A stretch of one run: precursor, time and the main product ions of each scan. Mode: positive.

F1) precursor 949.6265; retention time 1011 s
MAIN PEAKS: [184.074	498.256	496.339]
OTHER PEAKS: [313.274	355.287	499.257	702.064]

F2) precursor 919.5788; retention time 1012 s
MAIN PEAKS: [313.273	325.273	311.258	299.258	326.278	314.278	92.113	327.289]
OTHER PEAKS: [754.983	312.262]

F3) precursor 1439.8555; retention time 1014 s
MAIN PEAKS: [1439.857	1421.822	1323.857	1422.844	1341.858	1324.854]
OTHER PEAKS: [1342.858	589.280	1111.602	1127.568]

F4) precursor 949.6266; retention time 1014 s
MAIN PEAKS: [184.074	498.257	92.105	496.340]

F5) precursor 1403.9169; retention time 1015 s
MAIN PEAKS: [1403.919]
OTHER PEAKS: [691.441	495.332	1119.700	735.465	1342.917	1341.932	1120.686	673.469	1343.922]

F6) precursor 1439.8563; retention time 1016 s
MAIN PEAKS: [1439.860	1324.858	1323.848	1341.862	1422.830]
OTHER PEAKS: [1423.840	743.333	691.440	1070.499	1241.168]

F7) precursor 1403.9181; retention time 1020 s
MAIN PEAKS: [1403.918]
OTHER PEAKS: [735.466	691.445	495.333	1119.678	673.462	1341.939	1153.837	241.936	139.183]

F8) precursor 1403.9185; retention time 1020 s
MAIN PEAKS: [1403.924	495.328]
OTHER PEAKS: [691.441	1120.674	693.464	206.145	215.165]

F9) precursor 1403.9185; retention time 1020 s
MAIN PEAKS: [280.966	578.281	1320.108	1003.552	340.087	626.620	888.505	557.468	232.946]

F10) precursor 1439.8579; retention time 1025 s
MAIN PEAKS: [1439.859	1323.854]
OTHER PEAKS: [1155.602	747.576	1341.866	862.833	1375.391	891.679	399.312	710.877]

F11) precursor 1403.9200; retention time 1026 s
MAIN PEAKS: [1403.920]
OTHER PEAKS: [495.332	488.830	800.214	122.884]

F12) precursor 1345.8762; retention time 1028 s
MAIN PEAKS: [1345.873]
OTHER PEAKS: [679.059	1064.869	878.027	896.242	634.551	144.943]

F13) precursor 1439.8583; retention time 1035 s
MAIN PEAKS: [1439.847	1341.878	1421.839	1324.860	1323.876]
OTHER PEAKS: [955.015	1054.354	1382.345	967.508	1130.755]

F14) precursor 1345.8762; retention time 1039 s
MAIN PEAKS: [1345.877]
OTHER PEAKS: [1277.178	982.636	849.485	341.123	489.422	520.277	712.439	238.297]

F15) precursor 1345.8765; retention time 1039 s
MAIN PEAKS: [1345.875]
OTHER PEAKS: [489.566	1303.742	895.833	101.026	606.053	171.131	541.180]

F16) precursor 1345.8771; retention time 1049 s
MAIN PEAKS: [1345.876]
OTHER PEAKS: [677.421	138.435	271.282	147.356]

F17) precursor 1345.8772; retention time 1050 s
MAIN PEAKS: [1345.880	1154.020	1064.675	1328.239	919.054	382.457	423.667]
OTHER PEAKS: [276.170	96.870]

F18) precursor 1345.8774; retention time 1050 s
MAIN PEAKS: [1345.879]
OTHER PEAKS: [932.415	961.115	1104.320	178.077	403.342]

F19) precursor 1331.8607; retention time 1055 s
MAIN PEAKS: [1331.857]
OTHER PEAKS: [1035.566	731.286	677.425	933.349	196.894	580.046	167.994	258.921]

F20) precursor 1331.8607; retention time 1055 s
MAIN PEAKS: [1331.856]
OTHER PEAKS: [92.104	969.911	192.118	121.056	263.858	158.060]

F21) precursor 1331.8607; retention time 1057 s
MAIN PEAKS: [1331.858	759.757	802.965	697.497]

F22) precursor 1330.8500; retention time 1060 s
MAIN PEAKS: [1330.849]
OTHER PEAKS: [677.411	1277.023	130.134	144.173	104.097]

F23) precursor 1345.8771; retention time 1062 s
MAIN PEAKS: [1345.872]
OTHER PEAKS: [572.106	686.571	1182.537	217.261]

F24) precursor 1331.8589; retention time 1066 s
MAIN PEAKS: [1331.860	1329.841]
OTHER PEAKS: [677.426	867.909	519.883	918.635	1023.160]

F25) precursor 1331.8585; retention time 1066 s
MAIN PEAKS: [1331.858]
OTHER PEAKS: [677.428	481.313	624.661	841.045	235.036	390.775	381.832	352.706]

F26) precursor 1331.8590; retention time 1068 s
MAIN PEAKS: [1331.861	677.424]
OTHER PEAKS: [791.080	493.787	136.046]

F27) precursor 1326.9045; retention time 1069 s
MAIN PEAKS: [223.168	263.199	92.104	95.086	609.747	558.921	1220.908	343.660	117.063	172.902]

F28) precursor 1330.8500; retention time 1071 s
MAIN PEAKS: [1330.851]
OTHER PEAKS: [92.105	1133.933	487.159	815.629	1231.042	850.091	263.014	303.872]

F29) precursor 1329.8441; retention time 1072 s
MAIN PEAKS: [1329.847]
OTHER PEAKS: [92.113	1327.860	677.429	675.411	135.938	639.397	640.984	133.017]

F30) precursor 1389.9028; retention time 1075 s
MAIN PEAKS: [1389.907]
OTHER PEAKS: [1330.871	446.940	747.575	392.067	629.280	717.334	108.969	100.893]

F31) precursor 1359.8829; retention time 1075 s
MAIN PEAKS: [1359.891]
OTHER PEAKS: [1194.043	399.939	130.030	198.128	213.215	194.092	147.893]

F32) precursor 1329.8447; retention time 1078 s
MAIN PEAKS: [1329.848	92.105	957.537	189.859	197.845	119.096]

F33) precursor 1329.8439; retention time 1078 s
MAIN PEAKS: [92.106	538.856	399.336	777.971	1100.779	989.023	486.427	267.925	159.148]

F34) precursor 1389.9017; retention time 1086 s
MAIN PEAKS: [1389.903]
OTHER PEAKS: [1282.186	897.964	533.594]

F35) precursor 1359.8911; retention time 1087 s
MAIN PEAKS: [1359.895]
OTHER PEAKS: [750.257	1227.366	622.652	691.440	168.857	1220.055	240.930]

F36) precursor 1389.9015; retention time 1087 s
MAIN PEAKS: [1389.898]
OTHER PEAKS: [245.266	121.121	144.880	186.136	172.904]

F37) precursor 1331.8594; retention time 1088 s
MAIN PEAKS: [1331.860	92.104]
OTHER PEAKS: [954.763	905.445	304.765]

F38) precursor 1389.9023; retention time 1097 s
MAIN PEAKS: [1389.905]
OTHER PEAKS: [977.306	348.315	351.897	506.263	205.252	408.931	364.443]

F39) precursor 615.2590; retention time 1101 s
MAIN PEAKS: [539.243	540.245	92.105]
OTHER PEAKS: [135.006	211.778	92.907	56.934	65.897]

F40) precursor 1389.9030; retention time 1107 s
MAIN PEAKS: [1389.904]
OTHER PEAKS: [1328.912	697.216	592.994	1054.752	143.000]

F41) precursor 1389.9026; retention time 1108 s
MAIN PEAKS: [1389.903]
OTHER PEAKS: [1118.519	1083.355	1211.961	264.994	871.301	268.140	592.127	291.217	458.270]

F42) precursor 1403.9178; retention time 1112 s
MAIN PEAKS: [1403.919]
OTHER PEAKS: [750.476	357.769	1053.618	987.025	341.763	243.751	538.667	393.878]

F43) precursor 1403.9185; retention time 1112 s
MAIN PEAKS: [1403.924]
OTHER PEAKS: [885.261	293.962	1035.208	735.459	172.848	278.265]

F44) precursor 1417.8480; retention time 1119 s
MAIN PEAKS: [1360.895	1359.893	1361.897	1362.895]
OTHER PEAKS: [1359.602	1056.710	223.168	290.304]

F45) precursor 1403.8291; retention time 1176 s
MAIN PEAKS: [1345.877	1346.881	1347.866]
OTHER PEAKS: [1346.620	209.050	562.126]

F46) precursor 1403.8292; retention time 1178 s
MAIN PEAKS: [1345.878	1346.877	1347.866]
OTHER PEAKS: [1172.370	241.894	565.809	98.967	112.057]

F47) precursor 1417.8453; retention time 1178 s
MAIN PEAKS: [1360.896	1359.883	1361.881]
OTHER PEAKS: [1050.136	700.216	750.454	413.702	654.251	741.222	608.818]

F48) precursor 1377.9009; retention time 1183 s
MAIN PEAKS: [1377.895	709.455	691.440]
OTHER PEAKS: [710.450	294.930	513.346	1195.152	905.231	439.400	133.943]

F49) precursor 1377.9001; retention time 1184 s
MAIN PEAKS: [1377.902	709.447	710.455]
OTHER PEAKS: [306.041	480.149	1100.431]

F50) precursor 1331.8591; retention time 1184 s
MAIN PEAKS: [1331.863	92.105]
OTHER PEAKS: [1147.671	1123.393	136.133	327.850	411.389	449.918	209.084	95.901]

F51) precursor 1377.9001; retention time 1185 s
MAIN PEAKS: [1377.898	709.442	710.448	954.138]
OTHER PEAKS: [154.983]

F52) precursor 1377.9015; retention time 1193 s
MAIN PEAKS: [1377.904	709.450]
OTHER PEAKS: [691.437	1375.904	710.453	887.539]

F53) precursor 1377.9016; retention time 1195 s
MAIN PEAKS: [1377.899	709.451	691.440	710.444]
OTHER PEAKS: [513.343	1181.784	717.868	781.752	681.579	264.186]

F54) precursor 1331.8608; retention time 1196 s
MAIN PEAKS: [1331.861]
OTHER PEAKS: [677.425	1165.884	416.900	481.310	737.901	1163.381	527.164	740.246]

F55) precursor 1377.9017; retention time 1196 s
MAIN PEAKS: [1377.904	709.450	710.455	691.432]
OTHER PEAKS: [1149.143	692.439]

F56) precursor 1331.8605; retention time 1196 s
MAIN PEAKS: [1331.853	92.105	443.449	138.110	1102.997	308.964	232.935	718.631]

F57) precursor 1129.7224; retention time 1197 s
MAIN PEAKS: [1129.727	92.112]
OTHER PEAKS: [755.875	1022.011	121.121	446.811	92.942]

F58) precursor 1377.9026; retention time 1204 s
MAIN PEAKS: [1377.899	709.454]
OTHER PEAKS: [710.444	691.439	1181.797	899.854	887.551	1374.107	256.828	746.508]

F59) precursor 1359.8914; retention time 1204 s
MAIN PEAKS: [1359.891]
OTHER PEAKS: [691.440	692.445	495.335	1075.654	1072.209	504.656	887.547	740.543	1014.463]

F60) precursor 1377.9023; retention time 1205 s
MAIN PEAKS: [1377.905	709.447	691.437]
OTHER PEAKS: [596.004	612.269	473.186	900.062	131.021]

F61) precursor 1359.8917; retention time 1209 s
MAIN PEAKS: [692.443	691.438	495.330	496.331	490.780	226.957]

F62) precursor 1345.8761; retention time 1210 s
MAIN PEAKS: [1345.875]
OTHER PEAKS: [797.026	655.994	977.301	262.822	340.741	618.488	757.539	606.205	168.837]

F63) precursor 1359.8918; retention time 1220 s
MAIN PEAKS: [692.445	691.442	1077.661	968.755	693.444	1075.660	921.910	495.333	888.549	388.174]

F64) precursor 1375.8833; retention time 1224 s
MAIN PEAKS: [1375.881]
OTHER PEAKS: [285.841	877.901	939.994	323.891	308.848	625.211	179.837]

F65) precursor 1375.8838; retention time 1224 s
MAIN PEAKS: [1375.883]
OTHER PEAKS: [472.806	289.868	562.264	198.911]

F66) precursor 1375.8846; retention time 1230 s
MAIN PEAKS: [1375.882	1208.398	410.660	300.275]
OTHER PEAKS: [511.747	329.778	431.236	99.036	103.036]

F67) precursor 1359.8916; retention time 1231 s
MAIN PEAKS: [692.443	693.444	1279.616	486.873	1127.224	1302.889	591.195	895.068	232.289	312.366]

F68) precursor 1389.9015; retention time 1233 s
MAIN PEAKS: [1389.903]
OTHER PEAKS: [682.000	332.909	642.292	527.614]

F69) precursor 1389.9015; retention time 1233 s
MAIN PEAKS: [1389.900	925.589]
OTHER PEAKS: [1185.558	396.400	609.517	245.783	160.021]

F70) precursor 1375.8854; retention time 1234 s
MAIN PEAKS: [1375.884]
OTHER PEAKS: [740.592	1169.740	713.708	236.267	348.714	760.854	159.106	214.093	235.074]

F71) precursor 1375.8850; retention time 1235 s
MAIN PEAKS: [1375.883]
OTHER PEAKS: [903.531	378.060	763.031	126.910	650.268	197.811]

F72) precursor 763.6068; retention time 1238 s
MAIN PEAKS: [393.297	92.105	394.301]
OTHER PEAKS: [514.998	265.140	340.977	78.920	54.024]

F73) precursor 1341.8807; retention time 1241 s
MAIN PEAKS: [1341.875]
OTHER PEAKS: [277.141	1073.587	230.192	902.756	139.920	331.759]

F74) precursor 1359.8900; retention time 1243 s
MAIN PEAKS: [692.448	691.444	495.332	762.338	1317.049	610.613	124.133	198.186]

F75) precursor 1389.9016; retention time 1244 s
MAIN PEAKS: [1389.908]
OTHER PEAKS: [1338.246	905.753	547.774	298.303	266.334	495.044	495.328	837.100	131.871]

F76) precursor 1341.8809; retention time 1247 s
MAIN PEAKS: [1341.883]
OTHER PEAKS: [202.130	836.093	1134.140	540.308	868.762	180.016	452.995	434.489	353.708]

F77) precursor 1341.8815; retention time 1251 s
MAIN PEAKS: [1341.885]
OTHER PEAKS: [329.203	94.100	739.905	555.002	407.108	233.244	368.689	339.745	272.051]

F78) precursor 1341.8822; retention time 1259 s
MAIN PEAKS: [1341.884	681.412	682.416]
OTHER PEAKS: [928.361	1159.748	805.393	997.044	582.707	408.251	348.747]

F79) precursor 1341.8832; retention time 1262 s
MAIN PEAKS: [1341.881	682.414	681.408]
OTHER PEAKS: [691.438	527.318	939.061	265.014	125.093	187.239	193.790]

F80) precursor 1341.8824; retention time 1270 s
MAIN PEAKS: [1341.877	681.414	682.414]
OTHER PEAKS: [691.435	527.318	211.807	739.019	138.184	475.025	238.754]

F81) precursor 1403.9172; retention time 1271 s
MAIN PEAKS: [1403.921	691.436	783.774	687.188	373.278	1377.109	755.750	132.030	643.361	170.994]

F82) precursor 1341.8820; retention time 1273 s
MAIN PEAKS: [1341.883]
OTHER PEAKS: [691.444	681.407	682.419	673.425	1301.164	469.094	311.199]

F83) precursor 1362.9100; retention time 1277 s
MAIN PEAKS: [1360.901	1362.905]
OTHER PEAKS: [691.442	132.845	378.006	160.104	200.759	370.819]

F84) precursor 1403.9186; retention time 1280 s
MAIN PEAKS: [1403.917]
OTHER PEAKS: [869.334	691.437	1069.572	198.082	824.666	834.758	150.945	159.058]

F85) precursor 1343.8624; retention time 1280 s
MAIN PEAKS: [1343.876]
OTHER PEAKS: [756.062	420.159	539.989	211.785]

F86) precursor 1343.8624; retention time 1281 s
MAIN PEAKS: [691.447	1047.991	788.062	186.048	758.092]

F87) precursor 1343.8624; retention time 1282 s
MAIN PEAKS: [1343.871	1341.866]
OTHER PEAKS: [691.437	303.317	675.408	791.435	832.472	635.951]

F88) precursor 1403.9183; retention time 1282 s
MAIN PEAKS: [1403.915]
OTHER PEAKS: [1341.887	442.274	357.878	1342.909	439.359	503.190	849.803	555.075	614.686]

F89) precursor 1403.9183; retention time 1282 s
MAIN PEAKS: [1403.925	1342.897	588.389	945.969]

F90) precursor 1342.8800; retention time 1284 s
MAIN PEAKS: [1342.882	691.440]
OTHER PEAKS: [803.526	757.764	431.023	211.145]

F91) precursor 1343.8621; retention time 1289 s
MAIN PEAKS: [1343.870	1165.965	1174.077	328.247	217.851	453.286	270.956	288.967]

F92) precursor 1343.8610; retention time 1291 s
MAIN PEAKS: [1343.869]
OTHER PEAKS: [493.515	1278.940	830.021	1079.950	872.637	754.958	318.781	169.167	94.037]

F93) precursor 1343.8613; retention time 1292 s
MAIN PEAKS: [1343.865]
OTHER PEAKS: [1341.877	873.592	973.844	537.912]

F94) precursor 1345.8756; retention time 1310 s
MAIN PEAKS: [1345.867	932.146	1152.256	563.378	393.084	728.676]

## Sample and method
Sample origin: Theonella swinhoei
Instrument: Q Exactive
Preparation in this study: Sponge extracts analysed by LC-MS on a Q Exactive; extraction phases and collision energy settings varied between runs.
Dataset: Theonella swinhoei (white chemotype)
